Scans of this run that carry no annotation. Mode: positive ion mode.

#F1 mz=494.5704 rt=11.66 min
494.5694 100
492.2969 2
489.4383 2
463.2144 3
455.3495 2
448.1838 3
375.1596 3
365.1622 2
357.1547 4
291.1870 2
271.3229 3
254.2867 2
242.2822 2
240.2659 3
237.1051 2
226.9480 2
158.9647 3
135.0068 2

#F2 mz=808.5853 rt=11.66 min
808.5898 100
806.5710 29
806.5573 34
782.5620 29
749.5091 51
625.5125 47
604.5449 24
469.9280 25
402.9626 47
362.9348 73
270.9769 23
226.9548 55
208.0054 39
200.9557 29
184.0768 26
150.1271 97
130.1602 24
104.1097 22

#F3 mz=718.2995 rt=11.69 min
649.5594 21
648.5621 100
647.8666 23
647.5596 60
628.6104 28
516.9767 20
514.9064 21
488.8344 22
447.9184 22
379.9213 26
376.9040 24
375.9618 21
362.9446 26
301.1984 20
271.9869 29
239.9687 24
226.9508 47
158.9677 32

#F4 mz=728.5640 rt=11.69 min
686.4495 53
685.4389 100
588.5522 24
557.9029 16
488.9805 19
453.2032 17
419.2697 16
340.3022 17
339.2923 52
337.2778 48
307.3000 26
294.3096 16
273.1073 19
265.9681 19
226.9537 45
184.0697 19
181.1628 17
180.0422 17

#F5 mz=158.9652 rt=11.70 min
146.0915 100
145.1430 10
145.0684 26
144.0840 24
120.0778 17
119.0723 17
118.0668 22
106.0662 22

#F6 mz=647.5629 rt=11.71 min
647.5625 100
520.5886 22
447.0343 17
430.9064 16
342.3171 20
312.8769 16
310.9051 19
309.9913 16
308.9099 30
308.0761 17
282.3196 32
270.9802 23
242.0027 20
239.9648 17
235.1753 16
226.9529 24
146.9831 17
135.0114 25

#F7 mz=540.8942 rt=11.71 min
539.3737 16
507.8047 20
504.7999 13
497.2846 13
494.4793 21
477.2007 13
464.3544 15
378.9236 19
265.9649 11
227.9495 17
226.9540 32
201.9545 15
200.9536 100
162.0673 12
158.9710 12
135.0017 52
132.9889 14
129.9867 17

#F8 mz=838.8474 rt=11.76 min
776.5459 14
773.5508 11
772.5301 18
700.5506 9
566.8979 15
498.8968 17
497.8484 10
430.9197 100
362.9296 81
336.9403 10
294.9424 30
270.9802 9
230.9249 11
228.0998 10
226.9524 84
213.0221 10
137.0541 10
106.9556 9

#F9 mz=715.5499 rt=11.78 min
713.5599 10
650.5694 15
649.5604 24
648.5656 49
647.5615 100
373.1232 10
363.2885 11
336.9324 15
294.9381 12
279.2756 10
268.9397 12
243.9509 11
242.9340 16
226.9534 20
200.9489 10
174.9409 9
158.9641 17
149.0557 11

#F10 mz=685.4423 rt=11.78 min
685.4368 100
621.4059 22
620.5350 32
589.7799 24
485.2600 22
472.9064 21
465.9340 21
462.1998 27
430.9129 22
430.1053 25
406.9407 21
373.0886 26
343.2235 23
310.3158 22
270.9830 22
226.9890 24
226.9508 31
121.0590 27

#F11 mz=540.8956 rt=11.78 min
536.8391 16
520.5805 16
482.5107 21
446.8954 19
380.8708 23
345.1250 16
337.9091 21
301.2157 17
292.1557 22
283.2877 17
265.9670 19
230.9279 17
226.9553 30
200.9560 100
158.9609 32
147.0048 17
135.0011 17
129.9877 16

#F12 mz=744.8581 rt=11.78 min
741.7849 33
684.5037 21
606.5513 42
605.5510 100
602.6038 24
540.1180 25
458.9793 21
406.9502 21
404.9217 29
401.9533 26
401.9274 43
362.9244 33
336.9306 85
270.9823 30
265.9610 32
226.9529 52
200.9548 59
184.0747 68

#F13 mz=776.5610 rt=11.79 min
776.5657 100
774.5444 35
773.6448 50
772.5247 45
647.5741 34
570.8907 37
566.8768 34
522.5394 36
504.0579 34
491.0422 36
447.8973 34
430.9187 54
336.9257 34
265.9659 36
226.9532 56
185.0786 43
158.9641 41
150.1267 37

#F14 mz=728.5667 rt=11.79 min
686.4496 30
685.4431 100
587.5339 26
577.8400 25
451.8822 20
436.8759 20
392.2920 53
380.9757 23
340.3059 20
339.2932 45
337.4044 22
337.2787 68
323.1583 21
273.1204 21
226.9543 30
158.9599 27
148.9561 21
121.1013 40

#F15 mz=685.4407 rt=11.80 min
685.4394 100
683.5839 16
651.4276 19
599.5006 13
596.8284 14
497.1959 15
415.1558 16
411.9464 18
362.9332 13
300.9049 15
294.9347 13
282.2970 13
279.1160 13
270.9834 15
267.0110 15
261.0768 15
226.9534 25
158.9648 21

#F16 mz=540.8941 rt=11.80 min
538.5697 10
420.8605 10
381.3448 10
355.1423 10
336.9293 9
297.1468 12
290.8815 10
287.1395 14
283.3078 9
254.3017 15
242.9417 11
227.9615 10
201.9559 12
200.9537 100
171.9764 12
158.9650 24
135.0062 26
129.9917 10

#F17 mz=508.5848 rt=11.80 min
508.5877 100
506.5690 10
505.5379 10
505.3259 12
504.5003 9
502.7362 10
385.2920 11
352.4022 12
305.9838 10
272.2889 11
270.3122 10
262.8936 10
250.1949 10
244.2992 14
226.9480 12
207.1319 9
158.9620 11
146.9927 11

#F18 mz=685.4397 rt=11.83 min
685.4387 100
619.5518 33
617.5818 17
585.5729 20
550.2249 20
528.8868 19
526.8429 17
472.9237 20
430.9146 19
429.1013 18
343.0208 19
336.9257 18
295.1296 18
226.9518 16
200.9602 18
176.0113 19
158.9625 37
101.0640 19

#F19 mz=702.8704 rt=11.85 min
566.9246 7
479.3334 5
430.9807 5
430.9362 5
420.9177 5
364.9367 6
363.9331 6
362.9294 28
339.2943 5
294.9431 17
227.9534 9
226.9532 100
217.0377 6
162.0572 7
160.8939 5
158.9668 14
125.0949 4
123.1172 4

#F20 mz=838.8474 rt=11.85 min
772.5513 27
648.5506 10
566.8984 11
505.2203 11
502.8790 14
498.9126 47
487.9644 10
430.9172 77
388.9100 13
364.9404 11
362.9286 100
294.9437 48
265.9746 16
242.9231 11
226.9549 88
184.0785 10
173.0743 11
158.9665 41

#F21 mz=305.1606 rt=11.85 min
305.1596 100
303.3575 8
301.7755 12
290.1793 20
271.1309 23
215.0515 23
213.2400 34
212.2704 10
212.2377 39
212.1776 6
91.0569 17

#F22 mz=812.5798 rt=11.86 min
746.5280 11
625.5172 11
603.5579 10
566.8910 10
472.9059 17
406.9626 18
404.9162 14
336.9313 17
265.9635 18
226.9474 12
207.9973 13
200.9577 12
187.9870 8
184.0744 21
151.1334 15
150.1294 100
135.1055 15
134.0995 8

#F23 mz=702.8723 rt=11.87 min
566.8953 5
461.8918 5
430.9185 8
362.9301 26
339.3227 5
339.2847 6
327.0373 4
309.0410 6
305.2184 5
298.9180 5
294.9432 8
226.9527 100
184.0782 12
177.0504 5
158.9656 13
134.9975 4
109.0632 6
95.0829 4

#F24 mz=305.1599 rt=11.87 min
290.1894 39
276.7702 3
261.1283 13
213.2371 36
212.2375 100
134.9906 10
134.0972 22
92.0588 33
91.0569 40

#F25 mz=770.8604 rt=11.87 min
768.5630 12
647.5634 9
628.5446 9
498.8920 8
430.9209 23
362.9296 49
306.9698 8
296.9856 7
294.9382 25
265.9584 11
234.8946 7
227.9566 10
226.9533 100
195.0041 22
184.0745 27
164.0102 32
158.9689 10
146.9890 8

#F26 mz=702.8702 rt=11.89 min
635.3797 7
430.9161 10
393.1327 6
363.9335 10
362.9307 33
352.8956 6
339.2872 6
331.2147 6
296.0020 7
295.9404 7
294.9428 33
228.9693 6
227.0220 7
226.9534 100
200.9489 6
158.9669 21
150.1292 8
90.9790 6

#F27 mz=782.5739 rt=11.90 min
782.5645 100
724.4982 20
723.4986 53
648.5681 57
647.5640 87
600.4988 23
599.5089 30
578.5163 20
511.9301 17
446.8954 13
445.0126 14
373.0616 13
362.9342 16
314.2654 13
265.9690 15
200.9546 13
184.0729 92
146.9849 27

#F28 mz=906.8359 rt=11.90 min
902.4966 13
835.6111 14
759.8678 16
702.8578 18
566.9009 19
499.9096 20
498.9052 23
431.9233 19
430.9176 100
430.8196 15
363.9253 13
362.9313 82
322.2966 15
294.9392 14
281.1746 13
226.9503 53
198.9648 15
158.9642 30

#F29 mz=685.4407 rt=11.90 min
685.4400 100
683.4261 25
619.5268 15
617.4928 19
615.5036 43
588.7798 14
498.9084 17
413.2724 18
404.9238 16
394.8907 18
388.8943 19
300.0528 14
255.0726 24
226.9555 42
218.9277 17
200.9480 16
158.9634 14
141.0483 16

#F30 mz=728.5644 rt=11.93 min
687.4464 45
685.4453 100
587.5508 29
460.2806 31
439.2377 29
429.1565 29
392.3020 46
366.9061 34
338.2798 35
337.2751 59
249.1446 31
242.9334 29
226.9533 42
200.9529 46
171.1032 30
163.1485 30
150.1316 30
120.9670 31

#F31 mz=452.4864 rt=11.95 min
452.4865 100
450.4154 8
385.2334 11
382.3015 10
371.1766 9
316.1904 10
269.3054 10
256.2665 11
251.1212 8
228.2318 8
200.1983 12
200.1006 11
181.9458 8
172.1722 13
172.1147 10
162.9451 8
144.1378 8
129.9855 10

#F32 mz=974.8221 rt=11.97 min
783.5742 26
770.8851 23
647.5719 23
635.8796 22
632.8288 19
567.8918 18
566.8967 63
542.9432 19
498.9090 23
481.2132 24
435.3008 21
434.8898 20
434.8483 18
430.9157 100
391.9065 20
362.9323 54
265.0601 18
226.9545 49

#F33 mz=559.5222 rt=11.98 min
559.5190 100
557.6960 8
525.9707 7
523.3222 6
497.4089 5
445.3107 6
403.8513 5
277.1942 5
230.9340 6
227.9615 9
226.9535 12
218.9213 6
216.9252 9
200.9517 10
176.0720 5
158.9628 7
135.0068 6
129.9873 7

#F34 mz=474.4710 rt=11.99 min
472.4823 28
472.3223 20
426.3329 52
327.1345 36
289.1599 31
272.9067 48
270.0048 62
268.1276 38
243.9478 55
226.9530 44
201.9561 42
200.9556 100
198.9957 55
158.9637 91
136.0065 43
135.0037 84

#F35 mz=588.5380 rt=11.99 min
588.5398 100
586.5268 8
581.8129 9
570.8004 8
450.9647 9
425.1543 11
409.2203 9
373.1693 9
338.1615 13
331.2654 10
270.9802 10
259.0901 10
226.9549 34
200.9545 11
164.1490 10
158.9735 16
158.9559 10
137.1193 10

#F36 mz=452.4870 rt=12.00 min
452.4869 100
450.2845 10
414.2885 14
360.3180 12
338.3482 10
320.0176 10
317.2147 10
298.9162 10
291.1531 12
254.0702 13
249.9242 11
234.1540 13
230.9249 13
230.0698 13
200.1963 10
163.0722 14
110.1008 14
107.9665 12

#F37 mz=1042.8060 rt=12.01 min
990.7262 25
906.5009 25
885.7744 24
770.8646 32
702.8853 30
640.8495 23
634.8730 46
588.5363 24
566.8873 100
498.9213 67
430.9160 41
362.9285 25
277.9269 23
272.9922 24
227.9555 27
226.9549 61
211.0312 24
158.9634 41

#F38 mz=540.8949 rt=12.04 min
539.3875 15
537.6371 12
381.0534 13
333.1371 14
296.0842 13
294.1457 16
282.3204 15
281.3015 13
270.9740 17
265.9584 12
254.2865 12
226.9538 27
200.9550 100
197.9779 14
180.9111 11
158.9620 11
153.0180 15
135.0011 17

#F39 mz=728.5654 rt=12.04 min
687.4387 35
686.4344 52
685.4445 45
589.5407 31
588.5418 18
453.9534 18
401.9537 17
392.2941 22
365.3067 18
339.2921 53
337.2775 100
310.9402 19
307.2994 23
265.9651 19
226.9539 20
163.1535 22
155.0112 18
97.1001 23

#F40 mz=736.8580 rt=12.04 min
734.5832 14
660.3624 13
475.3114 15
447.9268 13
438.2018 13
381.3371 12
381.1661 16
366.9023 12
362.9285 25
327.0661 12
270.9778 12
265.9714 14
242.9231 13
227.9525 13
226.9547 32
184.0746 100
158.9662 12
136.0053 12

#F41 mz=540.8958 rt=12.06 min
538.5959 41
450.5252 25
373.1501 34
339.1724 33
312.8240 27
282.3138 24
270.9725 28
226.9534 28
216.9234 30
202.9997 22
200.9542 100
174.9620 26
150.1316 25
138.1279 25
138.0601 27
135.0013 50
132.9854 28
129.9946 28

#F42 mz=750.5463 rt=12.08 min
750.5493 53
709.3884 67
708.5054 33
707.4993 61
606.5623 37
453.1777 28
440.2018 35
366.9099 30
362.9378 32
336.9413 32
308.9325 32
298.9369 35
226.9522 62
164.0087 100
147.0024 29
135.0101 28
120.9683 31
93.0753 38

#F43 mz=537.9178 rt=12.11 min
535.8251 17
495.2762 13
466.8717 15
299.0676 14
298.9128 15
284.3069 13
283.2877 14
282.2816 13
265.9709 55
239.9606 13
226.9538 31
221.9796 15
215.0369 14
200.9540 100
197.9760 25
158.9743 15
144.9321 13
129.9910 38

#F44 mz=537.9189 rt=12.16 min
536.3274 21
535.3139 27
534.8489 26
496.2777 24
496.2467 21
297.1434 21
295.1979 23
282.3138 23
268.9724 29
265.9668 54
227.9525 26
226.9539 39
205.0833 23
200.9534 100
198.9564 22
158.9670 29
130.9926 22
129.9903 42

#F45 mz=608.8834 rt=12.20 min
606.4499 13
541.7751 14
406.4110 12
336.9271 28
309.9933 14
282.3194 14
277.1743 12
270.9783 22
268.9528 27
265.9669 25
264.1698 13
253.1501 13
226.9552 42
200.9536 100
197.9779 14
158.9653 34
121.0633 15
109.1048 11

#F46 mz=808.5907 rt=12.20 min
808.5985 68
751.5431 15
633.4899 15
626.5463 16
625.5128 20
604.5302 16
472.9144 17
469.9223 17
466.2304 16
401.9461 36
365.3220 18
362.9303 24
270.9867 15
226.9548 100
216.9263 15
185.0759 15
184.0752 41
150.1315 46

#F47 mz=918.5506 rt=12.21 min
853.6942 29
792.5859 46
785.5698 30
783.5772 55
782.5790 100
771.7473 31
687.7932 35
608.8832 29
469.9456 29
430.9289 39
404.9158 36
362.9244 31
312.9789 31
228.9603 37
226.9556 69
209.0784 29
158.9660 37
150.1370 31

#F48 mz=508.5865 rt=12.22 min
508.5877 100
506.5587 3
451.3028 4
437.2504 5
421.2158 4
378.9236 3
371.1591 8
351.1779 4
254.2846 4
244.2743 4
243.1031 5
238.9535 5
226.9530 4
162.9426 4
158.9671 4
150.1316 4
139.0792 3
132.9910 3

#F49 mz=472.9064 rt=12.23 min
471.3359 42
470.1621 24
375.2945 33
367.1921 40
316.2018 31
270.9834 47
228.9542 47
226.9538 64
209.0813 50
200.9559 100
197.0800 29
195.0973 36
158.9578 40
146.9879 51
137.0541 34
135.0011 88
132.9841 43
129.9893 36

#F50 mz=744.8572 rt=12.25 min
644.5730 24
605.5535 100
576.9171 25
472.9039 31
430.9353 29
405.9096 35
404.9135 39
401.9437 32
336.9306 49
308.3067 39
270.9774 73
265.9629 96
226.9534 50
200.9538 88
184.0770 53
164.0111 28
158.9650 50
125.0014 22

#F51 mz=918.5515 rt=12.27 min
784.5752 53
783.5806 57
782.5740 100
655.2122 45
638.2977 50
623.7547 54
579.8032 47
511.9211 60
430.9140 61
406.9729 53
362.9236 47
316.0213 45
270.9802 44
266.9622 46
265.9635 50
227.9555 62
226.9540 88
158.9629 77

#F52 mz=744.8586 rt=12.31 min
675.5838 36
633.3296 26
606.5416 29
605.5585 100
540.8931 55
537.9162 28
473.9046 27
472.9540 29
472.9080 94
469.9210 29
448.9425 27
430.9140 39
362.9310 51
336.9318 73
333.9606 34
270.9745 36
226.9529 39
184.0729 36

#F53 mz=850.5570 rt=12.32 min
850.5574 74
847.6226 31
784.5646 37
783.5803 49
782.5715 100
780.5464 22
702.8671 31
602.8383 22
515.9230 23
494.5545 24
474.9514 25
447.9016 35
362.9370 22
327.9089 26
232.8919 22
226.9516 64
205.0890 27
189.1348 27

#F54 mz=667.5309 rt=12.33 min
667.5383 69
596.7505 20
546.9106 18
539.6094 18
430.9145 18
392.9355 17
312.3068 33
311.2928 18
294.9381 26
283.2605 50
270.9849 26
264.2733 17
259.0132 18
242.9293 19
226.9537 100
200.9536 18
158.9674 35
135.0045 30

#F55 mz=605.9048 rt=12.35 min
569.3748 19
515.4394 15
471.3409 15
357.9194 16
336.9249 20
334.2860 17
329.2437 14
299.1055 16
285.2943 15
284.3170 18
279.0828 14
268.9626 18
265.9606 41
242.9417 16
226.9558 68
200.9526 100
158.9645 37
129.9869 26

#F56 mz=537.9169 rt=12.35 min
492.5737 13
367.9018 11
300.3114 14
283.3245 11
265.9637 18
264.2766 12
230.9219 12
227.9585 26
226.9573 23
208.1069 11
200.9543 100
198.9879 16
197.9769 28
181.0798 13
158.9647 30
132.9880 24
130.9903 12
129.9873 26

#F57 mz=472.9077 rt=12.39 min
471.3461 52
470.3779 15
470.3261 12
467.2624 17
415.3708 22
413.2764 20
339.3117 22
321.2613 24
270.9966 33
269.1127 20
226.9530 16
202.9881 17
200.9536 100
158.9715 20
135.0045 19
133.9866 15
129.9870 38
90.9771 21

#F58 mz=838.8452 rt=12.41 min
782.5679 15
772.5359 20
688.7904 9
636.9358 10
614.6327 9
583.8618 9
566.8826 14
498.9050 16
431.9201 16
430.9186 100
427.2374 10
406.9327 10
363.9401 10
362.9301 56
311.9376 9
294.9451 28
226.9530 58
158.9654 15

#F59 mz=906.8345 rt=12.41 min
833.6989 15
791.5273 14
790.9395 14
772.5258 15
638.8459 14
634.8754 25
566.8990 34
498.9068 100
431.9284 24
430.9179 66
409.1639 15
362.9305 48
294.9352 14
283.0265 14
273.1434 14
228.9603 13
226.9523 80
158.9667 13

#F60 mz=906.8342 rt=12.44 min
867.8243 18
825.5532 15
638.8861 15
605.9158 15
566.8860 32
548.8625 21
498.9070 100
459.9092 16
431.9199 29
430.9186 99
401.9418 18
371.2725 19
363.9386 27
362.9278 42
294.9375 18
226.9509 98
200.9461 15
135.0022 17

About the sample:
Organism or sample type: Homo sapiens
Instrument: maXis
Run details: method: Bruker maXis qTOF, positive mode, LC-MS/MS; material: sputum; clinical group: cystic fibrosis; extract: ethyl acetate then methanol
Title: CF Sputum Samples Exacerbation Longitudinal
